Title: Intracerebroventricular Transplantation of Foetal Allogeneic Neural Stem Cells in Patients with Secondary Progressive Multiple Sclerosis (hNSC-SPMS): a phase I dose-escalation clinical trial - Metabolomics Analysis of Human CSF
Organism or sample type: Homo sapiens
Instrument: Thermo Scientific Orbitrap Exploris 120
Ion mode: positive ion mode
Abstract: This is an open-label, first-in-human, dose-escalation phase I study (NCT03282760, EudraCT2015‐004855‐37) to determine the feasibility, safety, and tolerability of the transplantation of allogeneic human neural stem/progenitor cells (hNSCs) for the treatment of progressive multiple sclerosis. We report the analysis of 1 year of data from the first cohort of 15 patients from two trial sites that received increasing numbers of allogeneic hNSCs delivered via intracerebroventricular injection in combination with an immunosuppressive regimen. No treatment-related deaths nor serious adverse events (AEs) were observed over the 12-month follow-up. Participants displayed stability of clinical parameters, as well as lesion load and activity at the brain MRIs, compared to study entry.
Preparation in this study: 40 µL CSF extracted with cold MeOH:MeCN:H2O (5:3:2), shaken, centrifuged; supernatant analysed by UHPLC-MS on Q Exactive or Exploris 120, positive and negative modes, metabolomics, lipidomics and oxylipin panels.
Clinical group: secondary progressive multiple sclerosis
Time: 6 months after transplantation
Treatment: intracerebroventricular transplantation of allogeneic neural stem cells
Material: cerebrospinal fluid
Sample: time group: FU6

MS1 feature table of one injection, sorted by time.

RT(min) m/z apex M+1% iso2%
0.68 156.077 5.5e5 - -
0.68 328.756 5.4e5 - -
0.68 444.673 5.3e5 - -
0.68 274.792 5.2e5 - -
0.68 225.035 5.2e5 - -
0.68 142.901 5.0e5 - -
0.68 482.830 4.9e5 - -
0.68 540.789 4.3e5 - -
0.68 250.996 4.0e5 - -
0.68 598.748 3.7e5 - -
0.68 600.746 3.7e5 - -
0.68 316.986 3.7e5 - -
0.68 212.839 3.7e5 - -
0.68 898.360 3.5e5 - -
0.68 484.828 3.3e5 - -
0.68 496.644 3.1e5 - -
0.68 542.786 3.1e5 - -
0.68 320.770 2.5e5 - -
0.68 368.910 2.4e5 - -
0.68 656.707 2.3e5 - -
0.68 150.014 1.8e5 - -
0.68 660.701 1.7e5 - -
0.68 498.837 7.5e5 - -
0.68 610.760 7.0e5 - -
0.68 846.589 6.6e5 - -
0.68 672.713 6.5e5 - -
0.68 554.799 6.1e5 - -
0.68 164.029 5.6e5 - -
0.68 145.049 5.6e5 - -
0.68 614.754 4.1e5 - -
0.68 608.763 3.2e5 - -
0.68 426.869 2.9e5 - -
0.68 556.796 2.7e5 - -
0.68 106.086 2.5e5 - -
0.68 502.875 2.4e5 - -
0.68 170.970 2.3e5 - -
0.68 510.817 2.2e5 - -
0.68 504.872 2.2e5 - -
0.68 328.999 2.1e5 - -
0.68 189.135 1.9e5 - -
0.68 512.814 1.4e5 - -
0.69 550.805 4.3e5 - -
0.69 436.884 3.9e5 - -
0.69 90.055 3.8e5 - -
0.69 616.948 3.7e5 - -
0.69 264.119 3.0e5 - -
0.69 102.055 2.8e5 - -
0.69 618.944 1.8e5 - -
0.69 340.952 9.7e4 - -
0.69 391.091 6.2e4 - -
0.69 261.011 6.9e5 - -
0.69 211.019 6.4e5 - -
0.69 499.033 5.6e5 - -
0.69 152.022 4.9e5 - -
0.69 231.145 4.5e5 - -
0.69 501.030 3.4e5 - -
0.69 276.119 3.0e5 - -
0.69 87.044 2.9e5 - -
0.69 255.097 2.7e5 - -
0.69 614.951 2.7e5 - -
0.69 87.081 2.5e5 - -
0.69 263.008 2.4e5 - -
0.69 429.062 2.2e5 - -
0.69 129.066 2.1e5 - -
0.69 117.055 2.1e5 - -
0.69 298.101 1.7e5 - -
0.69 99.044 1.6e5 - -
0.69 101.096 1.5e5 - -
0.69 85.028 1.5e5 - -
0.69 135.065 1.4e5 - -
0.69 355.070 1.3e5 - -
0.69 163.060 1.0e5 - -
0.69 84.081 1.0e5 - -
0.69 237.221 8.6e4 - -
0.69 87.092 7.6e4 - -
0.70 316.111 7.1e5 - -
0.70 249.156 6.7e5 - -
0.70 238.967 5.3e5 - -
0.70 354.077 5.1e5 - -
0.70 233.063 3.5e5 - -
0.70 292.103 3.3e5 - -
0.70 170.033 3.0e5 - -
0.70 365.105 2.8e5 - -
0.70 133.074 2.4e5 - -
0.70 412.036 2.0e5 - -
0.70 335.095 1.9e5 - -
0.70 414.033 9.3e4 - -
0.70 128.904 7.7e4 - -
0.70 187.058 4.8e5 - -
0.70 198.087 3.5e5 - -
0.70 263.146 3.0e5 - -
0.70 131.118 2.9e5 - -
0.70 235.079 2.3e5 - -
0.70 162.998 1.6e5 - -
0.70 406.132 1.6e5 - -
0.70 129.055 1.4e5 - -
0.70 277.089 1.2e5 - -
0.71 233.113 7.0e5 - -
0.71 257.074 5.7e5 - -
0.71 417.062 3.1e5 - -
0.71 129.018 2.7e5 - -
0.71 256.093 2.7e5 - -
0.71 176.128 1.7e5 - -
0.71 189.123 1.4e5 - -
0.71 186.076 1.3e5 - -
0.71 143.082 1.2e5 - -
0.71 349.061 1.0e5 - -
0.71 190.071 8.5e4 - -
0.71 125.071 6.6e4 - -
0.71 191.962 4.7e4 - -
0.71 439.043 7.0e5 - -
0.71 314.085 6.7e5 - -
0.71 282.120 6.6e5 - -
0.71 245.077 6.3e5 - -
0.71 72.081 6.1e5 - -
0.71 232.154 5.8e5 - -
0.71 158.118 5.3e5 - -
0.71 246.091 5.3e5 - -
0.71 141.018 5.2e5 - -
0.71 148.060 4.6e5 - -
0.71 102.128 4.5e5 - -
0.71 560.135 4.0e5 - -
0.71 316.939 3.9e5 - -
0.71 157.097 3.8e5 - -
0.71 153.041 3.7e5 - -
0.71 278.125 3.7e5 - -
0.71 217.129 3.6e5 - -
0.71 217.155 3.4e5 - -
0.71 224.128 3.2e5 - -
0.71 152.047 2.8e5 - -
0.71 144.982 2.6e5 - -
0.71 278.962 2.6e5 - -
0.71 94.065 2.5e5 - -
0.71 173.042 2.5e5 - -
0.71 172.133 2.4e5 - -
0.71 186.112 2.3e5 - -
0.71 242.986 2.1e5 - -
0.71 189.073 2.0e5 - -
0.71 459.025 1.9e5 - -
0.71 115.050 1.9e5 - -
0.71 108.081 1.8e5 - -
0.71 269.074 1.7e5 - -
0.71 270.958 1.6e5 - -
0.71 106.050 1.5e5 - -
0.71 153.066 1.4e5 - -
0.71 111.055 1.4e5 - -
0.71 346.124 1.4e5 - -
0.71 218.987 1.3e5 - -
0.71 251.014 1.3e5 - -
0.71 133.050 1.0e5 - -
0.71 157.013 9.2e4 - -
0.71 497.002 8.5e4 - -
0.71 268.104 8.4e4 - -
0.71 76.039 8.2e4 - -
0.71 150.998 7.1e4 - -
0.71 170.117 5.6e4 - -
0.71 155.070 5.2e4 - -
0.71 260.106 2.5e5 - -
0.71 242.982 2.3e5 - -
0.71 336.920 1.8e5 - -
0.71 173.078 1.7e5 - -
0.71 128.071 1.3e5 - -
0.71 231.084 1.2e5 - -
0.71 146.081 1.1e5 - -
0.71 124.039 9.6e4 - -
0.71 212.043 7.8e4 - -
0.71 168.064 7.1e4 - -
0.71 165.013 6.8e4 - -
0.71 152.071 6.8e4 - -
0.71 175.090 6.5e4 - -
0.71 141.959 6.4e4 - -
0.71 338.917 5.7e4 - -
0.72 217.105 5.2e5 - -
0.72 135.003 4.9e5 - -
0.72 250.038 4.0e5 - -
0.72 132.987 3.7e5 - -
0.72 172.977 2.5e5 - -
0.72 299.258 2.2e5 - -
0.72 210.050 1.1e5 - -
0.72 195.123 7.9e4 - -
0.72 199.180 6.5e4 - -
0.72 233.982 1.1e5 - -
0.72 205.097 8.8e4 - -
0.72 267.995 5.7e4 - -
0.72 123.055 5.5e4 - -
0.72 235.206 4.8e4 - -
0.72 373.025 4.5e4 - -
0.72 308.879 4.4e4 - -
0.72 98.919 4.4e4 - -
0.72 383.204 4.1e4 - -
0.72 156.042 4.0e4 - -
0.73 171.149 1.9e5 - -
0.73 265.998 1.7e5 - -
0.73 593.158 1.5e5 - -
0.73 314.779 1.1e5 - -
0.73 285.242 1.0e5 - -
0.73 496.840 9.6e4 - -
0.73 374.735 9.3e4 - -
0.73 492.846 8.5e4 - -
0.73 239.149 7.3e4 - -
0.73 668.177 5.8e4 - -
0.73 405.107 5.8e4 - -
0.73 432.694 5.7e4 - -
0.73 220.118 5.7e4 - -
0.73 306.958 4.6e4 - -
0.73 260.815 4.3e4 - -
0.73 196.865 2.2e5 - -
0.73 372.738 9.3e4 - -
0.73 441.188 7.4e4 - -
0.73 188.071 7.0e4 - -
0.73 370.741 5.3e4 - -
0.74 316.776 7.4e4 - -
0.74 312.782 6.7e4 - -
0.74 479.143 5.9e4 - -
0.74 430.697 5.5e4 - -
0.75 582.208 7.3e4 46 37
0.75 185.128 4.7e4 - -
0.75 170.970 6.9e4 - -
0.75 476.322 1.1e5 35 -
0.77 477.146 2.5e5 32 -
0.77 147.003 5.0e4 - -
0.78 99.013 5.0e4 - -
0.79 236.998 5.1e5 7 -
0.79 132.987 5.4e4 - -
0.79 258.980 2.1e5 - -
0.79 316.939 9.3e4 - -
0.80 172.956 5.5e5 4 33
0.80 149.940 8.7e4 - -
0.80 175.955 7.2e4 - -
0.80 131.930 1.0e5 - -
0.80 203.975 5.7e4 - -
0.81 99.014 1.6e5 - -
0.81 167.013 4.5e4 - -
0.81 94.045 2.1e5 - -
0.81 110.522 5.2e4 - -
0.81 106.520 5.2e4 - -
0.81 212.043 4.1e4 - -
0.82 105.520 8.0e4 - -
0.82 134.039 6.5e4 - -
0.82 145.990 5.0e4 - -
0.82 82.537 6.9e5 - -
0.82 83.536 9.2e4 - -
0.82 127.979 7.8e4 - -
0.82 143.040 7.5e4 - -
0.82 90.008 7.1e4 - -
0.82 100.014 6.2e4 - -
0.83 125.986 8.3e4 - -
0.83 110.522 6.3e4 - -
0.83 266.883 6.0e4 - -
0.83 182.029 5.5e4 - -
0.84 90.526 6.8e5 - -
0.84 177.008 7.0e4 - -
0.84 108.015 4.1e4 - -
0.84 99.014 1.7e5 - -
0.84 255.376 4.4e4 - -
0.85 158.998 6.7e4 - -
0.85 191.983 4.4e4 - -
0.85 186.009 8.1e4 - -
0.86 177.039 1.3e5 - -
0.86 214.004 9.6e4 - -
0.86 149.956 7.5e4 - -
0.86 126.972 1.9e5 - -
0.87 190.988 2.5e5 - -
0.87 170.982 1.2e5 - -
0.87 173.977 5.2e4 - -
0.87 275.889 4.9e4 - -
0.88 162.993 6.8e4 - -
0.88 303.884 5.9e4 - -
0.88 161.970 5.1e4 - -
0.89 185.983 1.4e5 - -
0.89 186.993 1.2e5 - -
0.89 186.981 9.4e4 - -
0.89 292.376 4.0e4 - -
0.89 204.123 3.4e5 - -
0.89 137.988 1.5e5 - -
0.89 169.977 1.0e5 - -
0.89 224.128 9.2e4 - -
0.89 140.996 4.9e4 - -
0.89 141.959 5.5e5 - -
0.89 173.042 3.1e5 - -
0.89 184.986 2.5e5 - -
0.89 115.050 8.3e4 - -
0.89 162.967 5.9e4 - -
0.89 143.959 5.0e4 - -
0.89 189.087 4.3e4 - -
0.90 159.969 2.5e5 - -
0.90 128.951 1.6e5 - -
0.90 135.003 9.8e4 - -
0.90 211.069 8.2e4 - -
0.90 217.003 6.5e4 - -
0.90 139.963 4.0e4 - -
0.90 140.987 3.1e5 - -
0.90 230.982 2.6e5 17 -
0.90 245.027 5.5e4 - -
0.90 207.966 4.0e4 - -
0.91 233.982 7.0e5 6 -
0.91 166.053 5.6e5 - -
0.91 247.129 5.5e5 - -
0.91 148.043 2.2e5 - -
0.91 152.047 2.1e5 - -
0.91 133.032 1.7e5 - -
0.91 166.072 1.2e5 - -
0.91 284.134 5.6e4 - -
0.91 281.922 5.3e4 - -
0.91 256.103 4.2e4 - -
0.91 175.024 5.3e5 6 -
0.91 147.029 5.1e5 - -
0.91 230.990 4.9e5 - -
0.91 193.034 4.3e5 - -
0.91 262.129 4.2e5 - -
0.91 440.981 4.2e5 - -
0.91 236.998 4.0e5 - -
0.91 212.008 3.6e5 - -
0.91 359.316 3.2e5 - -
0.91 159.028 3.1e5 - -
0.91 241.155 2.8e5 - -
0.91 157.013 2.8e5 - -
0.91 409.019 2.8e5 - -
0.91 229.155 2.4e5 - -
0.91 290.978 2.3e5 - -
0.91 139.050 2.3e5 - -
0.91 219.966 2.3e5 - -
0.91 139.003 2.1e5 - -
0.91 205.029 2.0e5 - -
0.91 291.976 1.8e5 - -
0.91 393.983 1.8e5 - -
0.91 148.097 1.8e5 - -
0.91 145.513 1.8e5 - -
0.91 429.025 1.7e5 - -
0.91 291.988 1.5e5 - -
0.91 307.024 1.4e5 - -
0.91 129.053 1.4e5 - -
0.91 275.009 1.4e5 - -
0.91 251.993 1.3e5 - -
0.91 476.322 1.2e5 - -
0.91 117.055 1.1e5 - -
0.91 201.956 1.1e5 - -
0.91 328.983 1.0e5 - -
0.91 108.518 1.0e5 - -
0.91 125.071 9.4e4 - -
0.91 157.021 8.9e4 - -
0.91 230.186 8.7e4 - -
0.91 285.985 7.9e4 - -
0.91 240.987 7.7e4 - -
0.91 205.987 7.2e4 - -
0.91 291.951 6.8e4 - -
0.91 261.009 6.5e4 - -
0.91 334.966 5.8e4 - -
0.91 262.998 5.5e4 - -
0.91 299.079 5.4e4 - -
0.91 202.029 5.2e4 - -
0.91 256.030 4.8e4 - -
0.91 107.040 4.6e4 - -
0.92 127.039 4.7e5 - -
0.92 74.060 4.2e5 - -
0.92 250.038 3.9e5 - -
0.92 113.035 1.8e5 - -
0.92 330.163 1.3e5 - -
0.92 224.063 1.2e5 - -
0.92 245.077 1.1e5 - -
0.92 115.039 1.0e5 - -
0.92 90.055 9.0e4 - -
0.92 594.158 8.1e4 - -
0.92 174.034 7.9e4 - -
0.92 87.044 6.8e4 - -
0.92 202.988 6.4e4 - -
0.92 83.086 5.4e4 - -
0.92 596.138 4.0e4 - -
0.92 223.064 7.3e5 - -
0.92 84.045 6.3e5 - -
0.92 136.076 2.7e5 - -
0.92 162.076 1.9e5 - -
0.92 268.104 1.5e5 - -
0.92 184.058 1.3e5 - -
0.92 147.044 1.2e5 - -
0.92 126.055 1.2e5 - -
0.92 480.157 6.9e4 - -
0.92 120.066 5.7e4 - -
0.92 260.972 5.3e4 - -
0.92 88.076 5.2e4 - -
0.92 113.071 4.7e4 - -
0.92 611.169 4.4e4 - -
0.92 101.011 4.2e4 - -
0.92 142.086 4.0e4 - -
0.93 261.058 3.1e5 9 -
0.93 114.055 1.5e5 - -
0.93 132.066 1.0e5 - -
0.93 203.053 9.1e4 - -
0.93 86.060 6.6e4 - -
0.93 171.113 5.3e4 - -
0.93 279.232 5.0e4 - -
0.93 88.023 4.3e4 - -
0.93 279.070 1.1e5 - -
0.93 154.047 1.1e5 - -
0.93 90.008 8.2e4 - -
0.93 353.266 8.1e4 - -
0.93 558.133 5.3e4 - -
0.93 71.029 5.2e4 - -
0.93 229.032 5.2e4 - -
0.93 88.004 4.7e4 - -
